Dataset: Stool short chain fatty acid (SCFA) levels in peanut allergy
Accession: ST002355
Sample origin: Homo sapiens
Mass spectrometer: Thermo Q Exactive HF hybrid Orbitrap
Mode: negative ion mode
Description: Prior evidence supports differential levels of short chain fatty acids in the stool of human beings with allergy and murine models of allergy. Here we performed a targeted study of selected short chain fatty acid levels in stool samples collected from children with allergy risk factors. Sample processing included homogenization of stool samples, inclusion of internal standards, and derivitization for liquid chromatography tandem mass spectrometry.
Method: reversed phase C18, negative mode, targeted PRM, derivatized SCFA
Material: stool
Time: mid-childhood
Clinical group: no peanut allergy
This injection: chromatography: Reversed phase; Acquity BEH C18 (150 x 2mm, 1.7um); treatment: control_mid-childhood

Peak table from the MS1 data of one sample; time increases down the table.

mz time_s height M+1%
240.8707 292 7.3e3 -
230.9137 292 7.0e3 -
187.0066 292 6.7e3 -
248.8999 292 5.8e3 -
150.9155 292 5.8e3 -
281.0257 292 5.7e3 -
237.8877 292 7.1e3 -
259.9098 292 7.1e3 -
266.9241 292 6.5e3 -
236.8574 292 6.2e3 -
179.8917 292 5.9e3 -
228.8975 292 5.9e3 -
159.0655 293 9.6e3 -
235.8509 293 9.0e3 -
194.9326 293 8.0e3 -
359.8530 293 7.5e3 -
429.8602 293 7.4e3 -
383.8574 293 7.0e3 -
166.9072 293 5.9e3 -
174.9966 293 8.5e3 -
369.8615 293 8.5e3 -
174.8282 293 6.6e3 -
257.8466 293 6.5e3 -
355.8558 293 6.1e3 -
285.0996 293 9.7e3 -
227.9667 293 7.6e3 -
222.9110 293 6.7e3 -
222.9834 293 7.1e3 -
253.9037 293 6.7e3 -
199.9359 293 6.7e3 -
281.0257 293 5.9e3 -
236.9441 293 5.6e3 -
181.8383 294 7.9e3 -
259.8825 294 6.6e3 -
278.8535 294 6.5e3 -
162.9328 294 6.0e3 -
337.1158 294 1.3e4 -
166.9426 294 8.4e3 -
285.9269 294 7.4e3 -
276.8797 294 7.3e3 -
257.0056 294 6.8e3 -
187.0065 294 6.1e3 -
191.0190 294 9.4e3 -
266.8509 294 5.7e3 -
159.8860 295 7.5e3 -
181.9313 295 6.5e3 -
236.0014 295 8.9e3 -
355.8938 295 6.2e3 -
242.8873 295 6.0e3 -
353.8567 295 1.4e4 -
317.0068 295 6.9e3 -
259.9340 295 6.9e3 -
214.8591 295 6.5e3 -
324.8825 296 5.6e3 -
217.0127 296 7.5e3 -
174.9290 296 7.0e3 -
318.8752 296 7.9e3 -
351.9011 297 8.6e3 -
221.0040 297 6.9e3 -
182.9880 297 6.6e3 -
268.8686 297 6.2e3 -
176.9515 297 9.4e3 -
235.8508 297 8.9e3 -
186.1130 297 8.1e3 -
254.8923 297 7.5e3 -
161.0448 297 6.0e3 -
446.9065 297 5.7e3 -
333.8984 298 9.8e3 -
270.0558 298 9.7e3 -
355.8558 298 6.4e3 -
375.8628 298 6.2e3 -
204.9927 298 5.9e3 -
334.1161 298 5.9e3 -
207.9844 298 1.4e4 -
174.8282 298 8.7e3 -
174.9967 298 7.9e3 -
200.8805 298 6.9e3 -
191.0188 298 6.6e3 -
287.0887 298 5.7e3 -
181.8383 299 5.8e3 -
235.9886 299 2.3e4 -
175.9411 299 7.6e3 -
182.9768 299 6.2e3 -
209.9292 299 5.6e3 -
326.9039 299 8.7e3 -
200.9192 299 6.7e3 -
225.8459 299 6.4e3 -
187.0382 299 8.6e3 -
164.8354 299 6.7e3 -
197.0427 299 5.7e3 -
191.9312 300 5.9e3 -
258.8191 300 7.8e3 -
229.9010 300 9.5e3 -
228.9939 300 6.7e3 -
253.8269 300 5.9e3 -
323.9009 300 6.6e3 -
220.8489 300 6.4e3 -
334.8809 300 6.3e3 -
308.8904 301 6.8e3 -
191.9307 301 6.6e3 -
278.8534 301 6.7e3 -
266.9241 301 6.6e3 -
308.9982 301 1.7e4 -
276.9918 301 1.3e4 -
291.0076 301 1.0e4 -
298.1047 301 7.9e3 -
344.9794 301 7.8e3 -
214.0484 301 7.4e3 -
237.0353 301 7.0e3 -
162.9980 301 7.0e3 -
174.8280 301 7.3e3 -
252.9958 301 6.2e3 -
357.0845 302 1.6e4 -
174.8633 302 7.2e3 -
239.0146 302 7.1e3 -
222.9109 302 6.2e3 -
264.8893 302 6.9e3 -
195.9272 302 8.6e3 -
206.0569 302 7.8e3 -
256.8220 302 5.9e3 -
289.9371 303 6.3e3 -
242.8873 303 6.0e3 -
153.0160 303 5.7e3 -
418.8464 303 7.2e3 -
235.9906 303 3.4e4 -
334.1161 303 1.6e4 -
186.9819 303 6.0e3 -
174.8283 303 5.9e3 -
229.1445 303 9.1e3 -
492.8062 303 6.8e3 -
191.9308 303 6.3e3 -
225.8460 303 6.2e3 -
324.8825 303 5.7e3 -
207.9844 304 1.3e4 -
265.9509 304 6.5e3 -
276.9223 304 5.7e3 -
427.1474 304 2.5e4 -
236.8873 304 8.0e3 -
191.0191 304 7.4e3 -
383.8573 304 6.7e3 -
211.9180 304 7.3e3 -
346.8021 304 6.9e3 -
353.8574 305 1.1e4 -
170.9435 305 3.3e4 -
242.8746 305 1.1e4 -
369.8615 305 6.7e3 -
355.8558 305 6.7e3 -
322.1523 305 1.3e4 -
198.9221 305 1.1e4 -
429.8601 305 6.8e3 -
191.9310 305 6.0e3 -
259.9339 306 7.0e3 -
264.9095 306 6.9e3 -
387.8757 306 5.8e3 -
152.9775 306 5.6e3 -
174.9968 306 8.8e3 -
301.8048 306 6.3e3 -
261.9199 306 7.2e3 -
200.8804 306 6.3e3 -
332.8469 306 6.1e3 -
323.1000 307 2.3e4 -
195.9272 307 6.5e3 -
316.8491 307 7.9e3 -
251.0148 307 6.7e3 -
209.9291 307 6.5e3 -
308.9164 307 6.4e3 -
253.9037 307 6.0e3 -
266.8548 307 6.9e3 -
175.1161 308 1.3e4 -
170.8702 308 7.7e3 -
174.9290 308 7.1e3 -
248.8999 308 7.0e3 -
207.9846 308 1.2e4 -
333.9299 308 6.0e3 -
353.8573 308 1.1e4 -
166.8939 308 7.3e3 -
174.9969 308 7.0e3 -
324.8825 309 6.6e3 -
172.9573 309 6.2e3 -
254.8923 309 1.9e4 -
236.7589 309 1.6e4 -
402.9969 309 9.2e3 -
389.0253 309 7.8e3 -
398.9519 309 6.9e3 -
199.8507 309 6.3e3 -
182.9767 309 6.0e3 -
219.9231 309 2.0e4 -
397.9728 309 1.7e4 -
361.0560 309 1.6e4 -
185.0273 309 7.4e3 -
259.9098 309 7.2e3 -
301.9346 309 7.1e3 -
169.0500 309 5.7e3 -
361.0466 309 3.1e4 -
321.0375 309 3.1e4 -
285.1711 309 2.7e4 -
361.9676 309 2.5e4 -
475.9891 309 2.2e4 -
393.0372 309 1.6e4 -
323.0346 309 1.1e4 -
207.9840 309 1.1e4 -
360.9779 309 9.2e3 -
180.9228 309 9.0e3 -
208.8398 309 7.7e3 -
354.9755 309 6.3e3 -
377.0596 309 6.0e3 -
207.0083 309 5.9e3 -
387.9441 310 1.7e4 -
365.0040 310 1.5e4 -
389.9411 310 1.2e4 -
221.9499 310 1.2e4 -
369.9985 310 1.1e4 -
162.9981 310 7.8e3 -
273.9236 310 7.4e3 -
287.0889 310 7.0e3 -
348.0566 310 6.4e3 -
363.0043 310 6.1e3 -
273.8849 310 5.9e3 -
174.8281 310 5.8e3 -
399.0539 310 3.1e4 -
409.0104 310 8.8e3 -
220.8490 310 7.7e3 -
240.9028 310 7.3e3 -
191.9311 310 7.2e3 -
182.8961 310 6.8e3 -
228.9939 310 6.0e3 -
212.7710 310 5.9e3 -
180.9229 310 1.1e4 -
221.9208 310 9.8e3 -
319.8879 310 7.6e3 -
217.9585 310 7.5e3 -
256.8899 311 1.4e4 -
321.9429 311 9.0e3 -
166.9072 311 7.9e3 -
363.8699 311 7.1e3 -
225.8460 311 6.8e3 -
258.8874 311 5.9e3 -
353.8568 311 1.1e4 -
299.8280 311 6.4e3 -
355.8940 311 8.3e3 -
236.8873 311 7.5e3 -
211.9180 311 7.1e3 -
331.0226 311 7.0e3 -
330.8390 311 6.5e3 -
235.8615 312 3.3e4 -
232.9148 312 2.2e4 -
207.8776 312 1.4e4 -
265.0944 312 7.3e3 -
223.9180 312 6.1e3 -
186.8922 312 6.3e3 -
333.9299 312 6.1e3 -
198.9223 312 9.8e3 -
263.8496 312 6.0e3 -
174.9976 312 6.0e3 -
163.0393 312 5.8e3 -
309.1208 313 1.4e4 -
332.8471 313 6.2e3 -
237.8878 313 5.7e3 -
272.0351 313 1.1e4 -
323.9009 313 6.5e3 -
252.9951 313 6.3e3 -
173.9440 313 6.4e3 -
199.9359 313 6.1e3 -
353.8571 314 8.1e3 -
182.9881 314 7.6e3 -
187.0383 314 6.8e3 -
174.8283 314 5.7e3 -
172.8314 314 6.8e3 -
220.8489 314 6.1e3 -
191.0192 314 8.1e3 -
374.9070 314 7.9e3 -
253.9038 314 6.5e3 -
231.8713 314 6.0e3 -
172.9573 315 8.5e3 -
273.8847 315 5.7e3 -
235.9909 315 3.1e4 -
207.9841 315 1.2e4 -
360.1055 315 1.0e4 -
174.9963 315 7.8e3 -
348.8596 315 7.2e3 -
174.8633 315 6.9e3 -
242.0799 315 6.0e3 -
353.8567 316 8.5e3 -
359.8716 316 6.2e3 -
411.8553 316 5.8e3 -
301.9346 316 6.3e3 -
218.8683 316 6.3e3 -
200.8805 316 6.3e3 -
175.9411 317 6.8e3 -
209.9292 317 5.9e3 -
209.0664 317 5.7e3 -
340.1154 317 1.3e4 -
195.9273 317 7.0e3 -
354.8584 317 6.2e3 -
252.9957 317 6.1e3 -
358.8106 317 7.9e3 -
229.9010 317 7.0e3 -
193.8151 317 6.3e3 -
302.9913 317 8.0e3 -
330.0867 317 7.8e3 -
452.9236 317 7.8e3 -
372.9045 318 7.1e3 -
308.9165 318 7.1e3 -
225.0618 318 7.0e3 -
346.8022 318 5.7e3 -
235.8618 318 3.3e4 -
291.8749 318 8.0e3 -
276.9919 318 6.5e3 -
334.9977 318 6.1e3 -
420.2736 318 1.0e4 -
154.8977 318 6.0e3 -
153.0160 318 5.9e3 -
235.9921 319 3.0e4 -
174.8281 319 7.9e3 -
266.9241 319 6.6e3 -
228.9939 319 6.5e3 -
253.8269 319 5.9e3 -
363.8699 319 6.5e3 -
321.1206 320 9.5e3 -
199.9359 320 6.4e3 -
330.8391 320 7.1e3 -
218.8688 320 6.3e3 -
184.0246 320 7.6e3 -
418.8465 320 6.3e3 -
350.1839 320 9.9e3 -
334.9977 321 6.7e3 -
353.8564 321 9.8e3 -
238.0831 321 8.9e3 -
319.8879 321 8.7e3 -
222.9110 321 8.3e3 -
318.8752 321 7.1e3 -
180.8615 321 6.6e3 -
175.9412 321 6.2e3 -
387.8344 321 6.1e3 -
193.8151 321 5.9e3 -
220.9877 321 5.8e3 -
265.0945 321 3.3e4 -
243.9263 321 8.2e3 -
227.1288 321 6.2e3 -
210.9833 321 6.0e3 -
240.8708 322 7.0e3 -
323.9009 322 6.5e3 -
264.9096 322 6.4e3 -
204.9927 322 6.4e3 -
252.9946 322 6.2e3 -
248.9188 322 5.8e3 -
281.0257 322 7.1e3 -
222.8991 322 6.9e3 -
341.9060 322 6.6e3 -
172.8314 322 5.6e3 -
282.1098 322 7.5e3 -
153.0161 322 6.6e3 -
151.0392 323 7.5e3 -
174.9290 323 6.9e3 -
359.8530 323 6.9e3 -
263.8496 323 6.2e3 -
237.8975 323 7.2e3 -
316.8492 324 6.3e3 -
174.8284 324 7.1e3 -
307.9167 324 7.5e3 -
203.0134 324 5.9e3 -
348.8596 324 7.5e3 -
200.8805 324 6.7e3 -
231.8713 325 6.9e3 -
187.8938 325 6.7e3 -
273.9236 325 6.7e3 -
175.9681 325 5.8e3 -
154.8977 325 5.7e3 -
294.1100 325 6.2e3 -
153.0161 325 6.0e3 -
182.8961 325 7.1e3 -
349.0133 325 5.9e3 -
207.8792 326 7.1e3 -
227.9667 326 6.5e3 -
202.9970 326 8.7e3 -
217.0127 326 8.1e3 -
172.8314 326 6.5e3 -
174.9967 326 7.9e3 -
330.8392 326 6.4e3 -
268.8687 326 6.3e3 -
492.8063 326 5.7e3 -
248.9000 326 6.2e3 -
240.9028 327 6.6e3 -
260.0446 327 1.5e4 -
174.9980 327 7.2e3 -
292.0555 328 1.1e4 -
240.8707 328 6.7e3 -
287.0638 328 9.8e3 -
294.1100 328 8.5e3 -
194.9054 328 7.4e3 -
324.8826 328 6.2e3 -
207.0119 328 1.1e4 -
164.0346 328 7.8e3 -
354.8585 328 5.9e3 -
235.8611 329 3.2e4 -
353.8571 329 9.3e3 -
279.9669 329 5.8e3 -
336.1318 329 8.8e3 -
168.9803 329 6.3e3 -
193.8151 329 6.3e3 -
